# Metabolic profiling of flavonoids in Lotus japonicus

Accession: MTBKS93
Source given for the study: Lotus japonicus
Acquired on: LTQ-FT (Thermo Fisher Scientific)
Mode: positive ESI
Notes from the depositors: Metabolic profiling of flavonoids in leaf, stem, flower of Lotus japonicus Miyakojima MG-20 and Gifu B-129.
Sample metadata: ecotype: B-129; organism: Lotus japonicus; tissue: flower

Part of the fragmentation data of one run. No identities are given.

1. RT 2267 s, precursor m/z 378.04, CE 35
above 25% of base peak | 310.00
below 25% | 308.01 / 309.21 / 311.09

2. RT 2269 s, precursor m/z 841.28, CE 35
above 25% of base peak | 287.10 / 432.97

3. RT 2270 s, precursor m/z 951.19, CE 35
above 25% of base peak | 487.04
below 25% | 716.42 / 717.33

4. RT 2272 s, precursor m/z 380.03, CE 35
above 25% of base peak | 310.97 / 311.96
below 25% | 309.91 / 313.00

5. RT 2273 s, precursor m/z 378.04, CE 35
above 25% of base peak | 309.93
below 25% | 308.13 / 309.12 / 310.92

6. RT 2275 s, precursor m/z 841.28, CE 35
above 25% of base peak | 287.08 / 432.95
below 25% | 695.03

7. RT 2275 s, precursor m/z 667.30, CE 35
above 25% of base peak | 510.14 / 511.17 / 631.13 / 635.21
below 25% | 452.21 / 477.99 / 607.21 / 617.12 / 632.16 / 636.28 / 649.22 / 650.21

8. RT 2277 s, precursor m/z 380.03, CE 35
above 25% of base peak | 311.09 / 312.00
below 25% | 309.96 / 313.03

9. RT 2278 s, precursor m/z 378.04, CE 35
above 25% of base peak | 309.92
below 25% | 307.98 / 309.15 / 310.89

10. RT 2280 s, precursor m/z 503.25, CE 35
above 25% of base peak | 248.97 / 449.15 / 467.06 / 484.81
below 25% | 201.15 / 203.14 / 219.21 / 230.93 / 237.10 / 303.18 / 344.92 / 430.99 / 448.51 / 464.81 / 466.46

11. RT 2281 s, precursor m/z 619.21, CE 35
above 25% of base peak | 341.12 / 353.11 / 355.19 / 370.88 / 588.98
below 25% | 191.28 / 321.17 / 363.13 / 365.19 / 377.22 / 395.20 / 407.19 / 431.22 / 441.24 / 449.16 / 455.14 / 517.05 / 535.01 / 552.95 / 571.06 / 600.32 / 601.15

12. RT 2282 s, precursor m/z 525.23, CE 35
above 25% of base peak | 481.25
below 25% | 227.04 / 439.24 / 482.26

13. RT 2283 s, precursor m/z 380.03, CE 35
above 25% of base peak | 311.00 / 311.96
below 25% | 309.92 / 312.98

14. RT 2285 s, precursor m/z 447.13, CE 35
above 25% of base peak | 301.09
below 25% | 302.06

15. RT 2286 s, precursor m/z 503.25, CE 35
above 25% of base peak | 248.92 / 449.00 / 467.01 / 484.95
below 25% | 201.23 / 203.17 / 219.15 / 230.99 / 237.14 / 345.00 / 431.14 / 466.33 / 484.17

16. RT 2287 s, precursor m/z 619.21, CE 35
above 25% of base peak | 341.16 / 353.19 / 355.24 / 370.95 / 571.00 / 588.97
below 25% | 321.23 / 354.63 / 365.10 / 377.17 / 383.11 / 395.02 / 431.14 / 435.11 / 441.35 / 449.04 / 457.17 / 458.25 / 517.01 / 535.13 / 553.11 / 601.14

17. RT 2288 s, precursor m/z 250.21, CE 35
above 25% of base peak | 114.97 / 172.96
below 25% | 101.04 / 117.07 / 174.04 / 174.99 / 231.03

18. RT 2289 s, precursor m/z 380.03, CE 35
above 25% of base peak | 311.00 / 311.98
below 25% | 309.96 / 313.03

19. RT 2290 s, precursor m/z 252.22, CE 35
above 25% of base peak | 207.03
below 25% | 173.09 / 174.11 / 175.11 / 195.19 / 208.12 / 211.09 / 235.12

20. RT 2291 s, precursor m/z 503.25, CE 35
above 25% of base peak | 248.98 / 341.05 / 448.94 / 467.09 / 484.52 / 485.21
below 25% | 201.20 / 203.13 / 219.21 / 304.14 / 340.30 / 376.13 / 376.73 / 430.09 / 431.21 / 456.24 / 457.11 / 464.81 / 466.32 / 486.25 / 494.03 / 494.90

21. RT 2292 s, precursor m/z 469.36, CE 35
above 25% of base peak | 235.26 / 303.19 / 304.10 / 305.18 / 306.21 / 307.15 / 424.13 / 433.04 / 450.35 / 451.11 / 452.22
below 25% | 289.10 / 341.12 / 387.04 / 396.13 / 396.75 / 425.05 / 427.15 / 449.64 / 453.15 / 458.93 / 460.71

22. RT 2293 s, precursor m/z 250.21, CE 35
above 25% of base peak | 114.95 / 172.98
below 25% | 101.02 / 116.07 / 117.05 / 174.09 / 175.09 / 231.00

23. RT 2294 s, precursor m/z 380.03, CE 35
above 25% of base peak | 310.96 / 311.96
below 25% | 309.96 / 312.94

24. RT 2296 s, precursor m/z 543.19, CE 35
above 25% of base peak | 185.16 / 309.12 / 499.31 / 509.94
below 25% | 270.12 / 310.08 / 361.26 / 362.20 / 363.36 / 380.12 / 381.31 / 384.25 / 429.28 / 453.14 / 455.60 / 461.20 / 497.09 / 498.27 / 511.03 / 525.06 / 526.30 / 528.04

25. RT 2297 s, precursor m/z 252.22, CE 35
above 25% of base peak | 207.02
below 25% | 174.99 / 195.22 / 208.05 / 211.05 / 233.20

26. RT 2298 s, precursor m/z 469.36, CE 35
above 25% of base peak | 235.20 / 289.20 / 304.25 / 305.13 / 306.07 / 307.15 / 425.18 / 449.77 / 450.96 / 452.12
below 25% | 303.26 / 381.40 / 387.15 / 391.37 / 421.21 / 423.24 / 424.16 / 433.20 / 439.37 / 453.11 / 458.70 / 460.01

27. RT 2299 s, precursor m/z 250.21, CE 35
above 25% of base peak | 114.95 / 172.98
below 25% | 101.05 / 117.04 / 173.99 / 174.96 / 230.99

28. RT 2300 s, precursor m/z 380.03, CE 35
above 25% of base peak | 311.01 / 311.96
below 25% | 309.96 / 312.97

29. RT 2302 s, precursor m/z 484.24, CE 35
above 25% of base peak | 320.79 / 338.73
below 25% | 162.99 / 302.90 / 397.17 / 441.93 / 442.94 / 443.93 / 459.42

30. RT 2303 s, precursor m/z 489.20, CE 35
above 25% of base peak | 313.18
below 25% | 314.20 / 361.06 / 377.10

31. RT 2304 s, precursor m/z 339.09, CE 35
above 25% of base peak | 163.02 / 297.06 / 320.28 / 320.97
below 25% | 144.95 / 158.99 / 162.29 / 176.95 / 198.11 / 207.20 / 215.09 / 216.06 / 225.15 / 249.39 / 250.27 / 298.11 / 299.21 / 302.95 / 314.77 / 317.18 / 318.06 / 328.51

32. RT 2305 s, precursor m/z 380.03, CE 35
above 25% of base peak | 310.94 / 311.92
below 25% | 309.97 / 312.90

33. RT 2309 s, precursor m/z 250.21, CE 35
above 25% of base peak | 114.95 / 173.00
below 25% | 100.98 / 117.04 / 173.95 / 174.96 / 231.07

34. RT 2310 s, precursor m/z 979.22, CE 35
above 25% of base peak | 501.11
below 25% | 502.12

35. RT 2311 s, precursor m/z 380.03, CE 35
above 25% of base peak | 310.98 / 311.96
below 25% | 309.96 / 312.95

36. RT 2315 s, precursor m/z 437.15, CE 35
above 25% of base peak | 419.06
below 25% | 275.10 / 317.12 / 341.10 / 371.10 / 383.02 / 401.05 / 418.44 / 420.18

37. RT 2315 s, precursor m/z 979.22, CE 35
above 25% of base peak | 501.10

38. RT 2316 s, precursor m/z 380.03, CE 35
above 25% of base peak | 310.94 / 311.90
below 25% | 309.95 / 313.00

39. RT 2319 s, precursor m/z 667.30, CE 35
above 25% of base peak | 510.16 / 635.20 / 636.20
below 25% | 337.19 / 452.18 / 453.26 / 478.09 / 495.97 / 511.15 / 599.12 / 607.21 / 617.18 / 631.23 / 649.17

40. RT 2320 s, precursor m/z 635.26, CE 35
above 25% of base peak | 211.17 / 458.96
below 25% | 423.12 / 440.77 / 493.40 / 494.10 / 494.72 / 617.01

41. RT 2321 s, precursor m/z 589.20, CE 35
above 25% of base peak | 311.17 / 323.23 / 541.09 / 559.06
below 25% | 229.10 / 279.27 / 291.30 / 312.04 / 324.21 / 325.19 / 335.16 / 341.11 / 347.12 / 365.18 / 377.19 / 401.17 / 417.06 / 419.07 / 505.29 / 523.04 / 542.04 / 560.00

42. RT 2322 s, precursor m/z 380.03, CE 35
above 25% of base peak | 311.01 / 311.94
below 25% | 309.97 / 312.98

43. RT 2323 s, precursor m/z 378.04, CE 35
above 25% of base peak | 309.95
below 25% | 307.98 / 309.07 / 310.91

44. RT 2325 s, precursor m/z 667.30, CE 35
above 25% of base peak | 510.08 / 635.21 / 636.23
below 25% | 337.14 / 452.31 / 478.08 / 495.94 / 511.17 / 591.10 / 599.09 / 607.22 / 617.19 / 631.05 / 649.19

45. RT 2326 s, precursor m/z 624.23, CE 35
above 25% of base peak | 559.05 / 588.90
below 25% | 311.14 / 323.07 / 360.99 / 458.77 / 506.70 / 507.73 / 523.03 / 541.04 / 560.14 / 589.93

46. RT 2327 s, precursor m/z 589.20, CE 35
above 25% of base peak | 311.13 / 323.17 / 559.09
below 25% | 325.24 / 335.22 / 341.00 / 347.13 / 365.13 / 377.16 / 401.17 / 417.18 / 419.24 / 505.05 / 523.02 / 541.05 / 560.13

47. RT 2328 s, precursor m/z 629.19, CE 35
above 25% of base peak | 585.19 / 586.23 / 611.18
below 25% | 543.20 / 544.24 / 567.15 / 568.25 / 581.14 / 599.14 / 612.18

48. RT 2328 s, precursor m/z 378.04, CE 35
above 25% of base peak | 309.27 / 309.96
below 25% | 308.12 / 310.92

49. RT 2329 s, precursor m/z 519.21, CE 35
above 25% of base peak | 325.07 / 342.99 / 501.10
below 25% | 205.09 / 209.32 / 215.07 / 233.04 / 251.13 / 307.22 / 338.31 / 343.98 / 356.11 / 358.37 / 367.27 / 373.27 / 427.03 / 465.20 / 483.15 / 500.41

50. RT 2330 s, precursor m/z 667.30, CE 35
above 25% of base peak | 510.11 / 635.19 / 636.20
below 25% | 337.13 / 452.14 / 453.27 / 478.07 / 496.07 / 511.06 / 599.21 / 607.14 / 617.09 / 618.20 / 631.23 / 649.14

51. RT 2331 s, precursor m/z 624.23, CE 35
above 25% of base peak | 559.05 / 588.86
below 25% | 311.16 / 323.14 / 360.90 / 506.63 / 523.08 / 541.03 / 542.17 / 560.07 / 589.97

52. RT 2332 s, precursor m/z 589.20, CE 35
above 25% of base peak | 311.10 / 323.10 / 559.00
below 25% | 229.08 / 291.25 / 325.18 / 335.19 / 341.16 / 347.12 / 365.12 / 377.15 / 401.14 / 419.20 / 435.09 / 504.97 / 523.11 / 541.10 / 560.10

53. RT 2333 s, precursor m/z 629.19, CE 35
above 25% of base peak | 585.17 / 586.17 / 611.13
below 25% | 543.17 / 544.28 / 567.17 / 568.20 / 581.12 / 599.12 / 612.14

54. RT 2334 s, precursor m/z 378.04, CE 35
above 25% of base peak | 309.25 / 309.99
below 25% | 308.02 / 311.09

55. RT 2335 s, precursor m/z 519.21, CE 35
above 25% of base peak | 325.20 / 342.97 / 500.98
below 25% | 215.15 / 233.24 / 251.04 / 307.23 / 367.22 / 373.20 / 427.01 / 483.21 / 502.14

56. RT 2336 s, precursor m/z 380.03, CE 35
above 25% of base peak | 310.95 / 311.94
below 25% | 309.97 / 313.02

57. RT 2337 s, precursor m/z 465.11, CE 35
above 25% of base peak | 333.12
below 25% | 303.07 / 333.99

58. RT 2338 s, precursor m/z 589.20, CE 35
above 25% of base peak | 311.07 / 323.18 / 523.03 / 541.06 / 559.00
below 25% | 291.17 / 324.30 / 325.23 / 335.17 / 341.05 / 347.32 / 353.07 / 365.12 / 377.17 / 401.20 / 417.14 / 419.23 / 434.94 / 505.12 / 542.23 / 559.94

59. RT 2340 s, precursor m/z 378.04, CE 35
above 25% of base peak | 309.94
below 25% | 307.91 / 309.10 / 310.92

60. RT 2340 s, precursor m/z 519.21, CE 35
above 25% of base peak | 325.16 / 343.13 / 501.15
below 25% | 233.12 / 250.96 / 269.02 / 342.47 / 373.18 / 426.94 / 473.22 / 483.09
